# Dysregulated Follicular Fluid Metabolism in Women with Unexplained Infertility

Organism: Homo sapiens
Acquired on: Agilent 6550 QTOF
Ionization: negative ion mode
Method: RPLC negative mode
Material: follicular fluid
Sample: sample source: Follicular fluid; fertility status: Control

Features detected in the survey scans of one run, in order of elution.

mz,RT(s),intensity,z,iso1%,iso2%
716.8411,91,1.5e3,-,-,-
680.8990,91,1.1e3,-,-,-
304.0517,91,1.1e3,-,-,-
437.0246,91,1.0e3,-,-,-
499.9399,91,1.0e3,-,-,-
712.8446,91,9.9e2,-,-,-
772.8023,91,9.8e2,-,-,-
290.0530,91,9.8e2,-,-,-
542.1006,91,7.2e2,-,-,-
740.8565,91,6.8e2,-,-,-
830.7566,91,5.4e2,-,-,-
554.9428,91,5.3e2,-,-,-
306.0488,91,4.6e2,-,-,-
117.9643,94,2.8e3,-,-,-
380.0466,94,2.2e3,-,-,-
927.0595,94,2.2e3,-,-,-
402.0330,94,2.0e3,1,22,-
384.0200,94,2.0e3,-,-,-
438.0016,94,1.9e3,-,-,-
236.0029,94,1.9e3,-,-,-
116.0333,94,1.8e3,-,-,-
176.8329,94,1.7e3,-,-,-
274.0600,94,1.7e3,-,-,-
521.0206,94,1.6e3,-,-,-
176.0179,94,1.5e3,-,-,-
622.9433,94,1.5e3,-,-,-
544.0082,94,1.4e3,-,-,-
161.9440,94,1.3e3,-,-,-
504.9934,94,1.2e3,-,-,-
264.9912,94,1.1e3,-,-,-
396.0103,94,1.0e3,-,-,-
929.0624,94,9.6e2,-,-,-
193.0035,94,8.9e2,-,-,-
503.9695,94,8.9e2,-,-,-
485.0059,94,7.3e2,-,-,-
157.9115,94,6.7e2,-,-,-
496.9850,94,6.2e2,-,-,-
170.9863,94,4.9e2,-,-,-
498.9830,94,4.5e2,-,-,-
847.1204,97,2.6e3,1,44,-
101.9504,97,2.5e3,-,-,-
600.9625,97,2.3e3,1,35,-
379.0656,97,2.0e3,-,-,-
149.9985,97,1.8e3,-,-,-
402.0281,97,1.8e3,1,24,-
170.8803,97,1.5e3,-,-,-
445.0381,97,1.3e3,-,-,-
234.0469,97,1.1e3,-,-,-
266.9866,97,7.4e2,-,-,-
302.0730,97,5.9e2,-,-,-
192.9889,101,7.9e2,-,-,-
435.9640,101,4.2e2,-,-,-
642.1171,103,2.1e3,-,-,-
213.0158,103,1.8e3,-,-,-
371.9412,103,1.5e3,-,-,-
243.0306,103,9.3e2,-,-,-
203.7931,103,7.0e2,-,-,-
133.0623,103,5.9e2,-,-,-
205.8364,105,7.3e2,-,-,-
207.8326,105,5.4e2,-,-,-
312.8768,105,5.1e2,-,-,-
328.7550,105,4.7e2,-,-,-
122.8921,105,4.1e2,-,-,-
115.9179,105,3.8e2,-,-,-
228.8394,108,8.2e2,-,-,-
168.8352,108,6.6e2,-,-,-
188.9957,109,5.7e2,-,-,-
131.0808,109,5.2e2,-,-,-
210.8966,109,4.2e2,-,-,-
415.0453,109,3.9e2,-,-,-
345.0797,110,4.9e2,-,-,-
186.8543,110,4.6e2,-,-,-
264.7766,111,5.3e2,-,-,-
208.9315,111,3.9e2,-,-,-
330.9164,111,3.9e2,-,-,-
241.1169,111,3.1e2,-,-,-
303.0467,112,8.8e2,-,-,-
200.9192,112,3.9e2,-,-,-
257.8149,113,2.1e3,-,-,-
231.0471,113,8.7e2,-,-,-
149.0938,113,8.5e2,-,-,-
172.8778,113,7.0e2,-,-,-
177.8379,113,5.4e2,-,-,-
220.8431,113,4.2e2,-,-,-
198.9211,113,3.8e2,-,-,-
132.8834,114,1.2e3,-,-,-
248.1069,114,5.1e2,-,-,-
192.8819,114,4.3e2,-,-,-
143.8825,114,3.6e2,-,-,-
290.0579,114,3.4e2,-,-,-
412.0769,115,1.0e3,-,-,-
132.8659,118,1.6e3,-,-,-
201.1301,118,1.0e3,-,-,-
150.8604,118,8.6e2,-,-,-
312.8786,118,6.8e2,-,-,-
172.0943,118,4.7e2,-,-,-
128.0326,118,4.6e2,-,-,-
470.0378,118,3.9e2,-,-,-
262.7795,119,6.9e2,-,-,-
264.7795,119,5.7e2,-,-,-
192.9837,119,4.7e2,-,-,-
230.8379,119,4.5e2,-,-,-
179.8400,119,3.5e2,-,-,-
175.8371,121,7.0e2,-,-,-
352.0752,121,3.6e2,-,-,-
168.0366,123,2.2e3,-,-,-
409.9747,123,1.2e3,-,-,-
160.9144,123,4.5e2,-,-,-
116.9942,123,2.9e2,-,-,-
352.0204,124,1.4e3,-,-,-
407.9847,124,1.3e3,-,-,-
302.0923,124,1.1e3,-,-,-
467.9362,124,8.4e2,-,-,-
607.1291,124,6.7e2,-,-,-
168.9460,124,6.2e2,-,-,-
469.9384,124,6.1e2,-,-,-
110.9071,124,5.4e2,-,-,-
174.0436,124,5.1e2,-,-,-
651.1666,124,4.6e2,-,-,-
363.0449,124,4.0e2,-,-,-
162.9998,124,3.4e2,-,-,-
154.9894,124,3.1e2,-,-,-
354.0561,125,1.9e3,-,-,-
152.9924,125,1.2e3,-,-,-
287.0052,125,6.3e2,-,-,-
208.8379,125,5.6e2,-,-,-
266.9836,125,4.3e2,-,-,-
157.0833,125,3.7e2,-,-,-
184.8739,126,4.5e2,-,-,-
315.0071,129,6.2e2,-,-,-
260.7830,129,4.3e2,-,-,-
509.9839,129,3.8e2,-,-,-
208.9008,130,6.7e2,-,-,-
303.0465,130,5.2e2,-,-,-
170.8376,132,7.4e2,-,-,-
430.0431,132,6.9e2,-,-,-
173.8362,132,5.5e2,-,-,-
452.0211,133,1.3e3,-,-,-
223.8341,134,7.6e2,-,-,-
170.8318,134,6.8e2,-,-,-
208.9315,134,6.4e2,-,-,-
192.8790,134,4.7e2,-,-,-
319.0489,134,4.4e2,-,-,-
165.0112,134,3.0e2,-,-,-
396.0675,135,2.9e2,-,-,-
156.9540,136,8.1e2,-,-,-
177.8405,136,5.3e2,-,-,-
134.9155,136,4.5e2,-,-,-
246.0902,136,4.3e2,-,-,-
256.8179,137,5.4e2,-,-,-
416.0463,138,1.0e3,-,-,-
152.8800,138,7.5e2,-,-,-
145.0558,138,7.3e2,-,-,-
165.8337,138,5.3e2,-,-,-
264.7772,138,5.1e2,-,-,-
140.9153,138,5.1e2,-,-,-
178.8318,138,4.1e2,-,-,-
432.0383,138,3.2e2,-,-,-
201.1041,138,3.2e2,-,-,-
395.0682,140,8.5e2,-,-,-
454.0213,140,6.2e2,-,-,-
184.8709,140,5.7e2,-,-,-
303.0442,140,4.9e2,-,-,-
222.8394,140,4.7e2,-,-,-
412.0775,141,6.8e2,-,-,-
232.9254,141,4.9e2,-,-,-
270.9046,141,4.7e2,-,-,-
159.0999,141,4.1e2,-,-,-
238.0902,141,3.8e2,-,-,-
136.8888,142,7.5e2,-,-,-
145.0592,142,7.2e2,-,-,-
220.8426,143,6.1e2,-,-,-
266.7960,143,5.2e2,-,-,-
204.9878,143,3.4e2,-,-,-
330.9171,144,8.6e2,-,-,-
150.8602,144,6.2e2,-,-,-
142.9462,144,4.8e2,-,-,-
481.0113,145,1.2e3,-,-,-
452.0253,145,8.4e2,-,-,-
157.8602,145,6.6e2,-,-,-
223.8374,145,5.8e2,-,-,-
110.9079,145,5.5e2,-,-,-
231.0441,145,3.8e2,-,-,-
134.8904,146,2.0e3,-,-,-
156.9534,146,8.9e2,-,-,-
168.8330,147,6.0e2,-,-,-
424.0595,147,4.9e2,-,-,-
158.9186,147,4.2e2,-,-,-
160.9115,147,3.6e2,-,-,-
538.9769,147,3.2e2,-,-,-
362.0397,148,9.4e2,-,-,-
336.0630,148,6.9e2,-,-,-
159.8424,148,5.6e2,-,-,-
315.0082,148,4.6e2,-,-,-
230.0532,148,4.6e2,-,-,-
312.8736,148,3.5e2,-,-,-
192.9290,151,7.4e2,-,-,-
208.8973,151,5.6e2,-,-,-
133.0633,151,4.8e2,-,-,-
131.8874,151,4.4e2,-,-,-
180.9879,151,3.7e2,-,-,-
141.8654,151,3.6e2,-,-,-
259.8118,152,1.4e3,-,-,-
184.8732,152,6.6e2,-,-,-
483.0112,152,5.0e2,-,-,-
190.9925,152,4.0e2,-,-,-
215.0285,153,6.5e2,-,-,-
202.8003,153,4.4e2,-,-,-
179.8399,153,3.4e2,-,-,-
115.9170,154,3.8e2,-,-,-
132.9183,155,9.0e2,-,-,-
406.8985,155,5.8e2,-,-,-
208.9262,155,4.9e2,-,-,-
192.8828,155,4.5e2,-,-,-
116.9934,155,3.3e2,-,-,-
200.8009,156,1.4e3,-,-,-
145.0603,156,4.9e2,-,-,-
173.1049,156,4.7e2,-,-,-
270.9078,156,4.2e2,-,-,-
270.7938,157,5.2e2,-,-,-
268.7940,158,6.5e2,-,-,-
223.8330,158,5.2e2,-,-,-
220.8422,158,4.3e2,-,-,-
187.0001,159,1.4e3,-,-,-
213.0169,159,8.5e2,-,-,-
154.0588,159,4.5e2,-,-,-
162.9954,159,3.1e2,-,-,-
173.8356,160,4.5e2,-,-,-
295.0416,162,4.1e2,-,-,-
158.9137,162,3.8e2,-,-,-
230.0546,163,3.1e2,-,-,-
346.8849,163,3.1e2,-,-,-
110.9044,164,4.6e2,-,-,-
258.8183,164,3.6e2,-,-,-
230.8388,164,2.4e2,-,-,-
134.8659,165,1.1e3,-,-,-
140.9154,165,4.8e2,-,-,-
163.8367,166,9.6e2,-,-,-
159.8419,166,5.7e2,-,-,-
202.7983,166,4.8e2,-,-,-
192.9871,167,4.3e2,-,-,-
481.0137,168,8.9e2,-,-,-
136.8618,168,4.1e2,-,-,-
160.9151,168,3.8e2,-,-,-
116.9929,168,3.8e2,-,-,-
204.9913,168,3.3e2,-,-,-
130.9222,169,7.0e2,-,-,-
173.8353,169,6.7e2,-,-,-
141.8848,169,6.3e2,-,-,-
170.8389,169,5.6e2,-,-,-
160.9124,169,4.2e2,-,-,-
179.8387,169,3.6e2,-,-,-
156.9518,170,1.0e3,-,-,-
175.8366,170,6.5e2,-,-,-
134.8661,171,9.3e2,-,-,-
115.9191,171,4.7e2,-,-,-
222.8385,171,3.1e2,-,-,-
234.9294,173,6.0e2,-,-,-
192.8829,173,5.8e2,-,-,-
295.0465,173,4.9e2,-,-,-
207.8326,173,4.5e2,-,-,-
210.8975,174,6.4e2,-,-,-
232.9224,174,4.1e2,-,-,-
110.9074,174,3.4e2,-,-,-
422.9966,175,4.4e2,-,-,-
314.8764,175,3.9e2,-,-,-
134.8901,176,2.1e3,-,-,-
129.8908,176,4.9e2,-,-,-
117.9270,176,3.7e2,-,-,-
270.7965,178,5.0e2,-,-,-
170.9878,178,4.5e2,-,-,-
145.0594,178,4.2e2,-,-,-
168.9467,178,3.6e2,-,-,-
258.8150,178,3.4e2,-,-,-
229.0463,179,1.3e3,-,-,-
162.0162,179,5.2e2,-,-,-
173.8387,180,5.1e2,-,-,-
266.7978,180,4.8e2,-,-,-
177.8401,180,4.3e2,-,-,-
134.8878,181,1.6e3,-,-,-
132.8844,182,1.1e3,-,-,-
223.8337,182,6.1e2,-,-,-
168.8331,182,5.7e2,-,-,-
158.9173,182,4.9e2,-,-,-
423.0569,185,1.1e3,-,-,-
228.8569,185,3.2e2,-,-,-
215.0290,187,5.0e2,-,-,-
270.9041,187,4.7e2,-,-,-
152.8800,188,8.3e2,-,-,-
170.8785,188,4.9e2,-,-,-
217.8469,189,5.0e2,-,-,-
122.8914,189,4.7e2,-,-,-
245.0871,190,7.5e2,-,-,-
207.8335,190,6.1e2,-,-,-
210.8383,190,4.3e2,-,-,-
281.1014,191,2.3e3,-,-,-
245.0466,191,5.2e2,-,-,-
142.9477,191,4.2e2,-,-,-
165.8338,191,3.8e2,-,-,-
116.9250,193,2.8e3,-,-,-
152.8772,193,6.7e2,-,-,-
116.9935,193,6.0e2,-,-,-
177.8372,193,3.8e2,-,-,-
283.0992,194,9.0e2,-,-,-
222.0288,194,5.8e2,-,-,-
116.0485,194,2.8e2,-,-,-
267.0489,196,1.3e3,-,-,-
132.8843,196,1.1e3,-,-,-
208.9321,196,5.8e2,-,-,-
242.9847,196,4.1e2,-,-,-
135.8920,196,3.8e2,-,-,-
231.1102,196,2.9e2,-,-,-
268.7934,198,6.1e2,-,-,-
154.9569,198,4.1e2,-,-,-
180.9882,198,3.9e2,-,-,-
185.1149,199,1.1e3,-,-,-
174.9184,199,7.7e2,-,-,-
158.8902,199,6.3e2,-,-,-
269.0470,199,5.9e2,-,-,-
204.9880,199,3.4e2,-,-,-
406.8985,200,7.3e2,-,-,-
205.8363,200,7.0e2,-,-,-
170.8340,200,5.0e2,-,-,-
210.0665,201,4.5e2,-,-,-
284.0646,201,4.2e2,-,-,-
172.9550,202,6.4e2,-,-,-
179.8382,202,3.7e2,-,-,-
159.8573,202,3.5e2,-,-,-
192.8837,203,4.3e2,-,-,-
270.7947,203,2.9e2,-,-,-
143.8624,203,2.8e2,-,-,-
245.0899,204,8.9e2,-,-,-
312.8786,204,4.1e2,-,-,-
208.9316,205,6.6e2,-,-,-
200.9171,205,3.1e2,-,-,-
203.7903,207,8.6e2,-,-,-
217.8473,207,4.8e2,-,-,-
142.9457,207,3.0e2,-,-,-
172.9234,209,1.0e3,-,-,-
234.9307,209,5.3e2,-,-,-
207.8348,210,5.8e2,-,-,-
218.9858,210,3.3e2,-,-,-
162.0152,211,4.2e2,-,-,-
125.8718,211,4.0e2,-,-,-
158.9167,211,3.3e2,-,-,-
130.9216,212,7.6e2,-,-,-
245.0502,212,3.2e2,-,-,-
138.9179,213,5.1e2,-,-,-
262.7799,213,5.0e2,-,-,-
270.9057,213,4.7e2,-,-,-
264.7785,213,4.6e2,-,-,-
259.8109,214,1.2e3,-,-,-
174.9191,214,7.4e2,-,-,-
168.8350,214,6.7e2,-,-,-
234.9279,214,4.6e2,-,-,-
165.8360,214,4.6e2,-,-,-
192.9880,214,3.7e2,-,-,-
281.1035,215,5.6e2,-,-,-
172.9553,215,3.9e2,-,-,-
256.8199,215,3.4e2,-,-,-
218.9281,215,3.1e2,-,-,-
198.8020,216,2.0e3,-,-,-
156.9526,216,9.4e2,-,-,-
179.8400,216,4.3e2,-,-,-
142.9476,219,5.3e2,-,-,-
205.8372,219,4.8e2,-,-,-
266.7980,219,4.8e2,-,-,-
168.9487,220,2.9e2,-,-,-
229.0510,221,9.2e2,-,-,-
140.9156,221,5.1e2,-,-,-
245.0451,221,3.9e2,-,-,-
160.9141,222,5.8e2,-,-,-
180.9852,222,5.1e2,-,-,-
117.9259,222,4.0e2,-,-,-
130.9902,222,3.1e2,-,-,-
207.0369,223,5.3e2,-,-,-
132.8845,225,1.3e3,-,-,-
152.8810,225,6.9e2,-,-,-
218.9857,227,5.0e2,-,-,-
158.9168,227,4.3e2,-,-,-
110.9029,227,3.5e2,-,-,-
259.8102,228,1.0e3,-,-,-
220.8423,228,6.4e2,-,-,-
208.9003,228,6.1e2,-,-,-
157.8596,228,5.7e2,-,-,-
129.8891,228,3.6e2,-,-,-
270.7964,228,2.8e2,-,-,-
172.9234,230,8.3e2,-,-,-
186.9981,230,7.6e2,-,-,-
273.1193,231,3.5e2,-,-,-
177.8399,232,4.5e2,-,-,-
213.0201,232,4.4e2,-,-,-
300.9869,232,3.5e2,-,-,-
268.7993,232,3.4e2,-,-,-
173.8392,233,8.9e2,-,-,-
423.0572,233,6.1e2,-,-,-
318.1235,233,5.6e2,-,-,-
156.9505,235,7.1e2,-,-,-
184.8711,236,5.6e2,-,-,-
110.9064,236,5.5e2,-,-,-
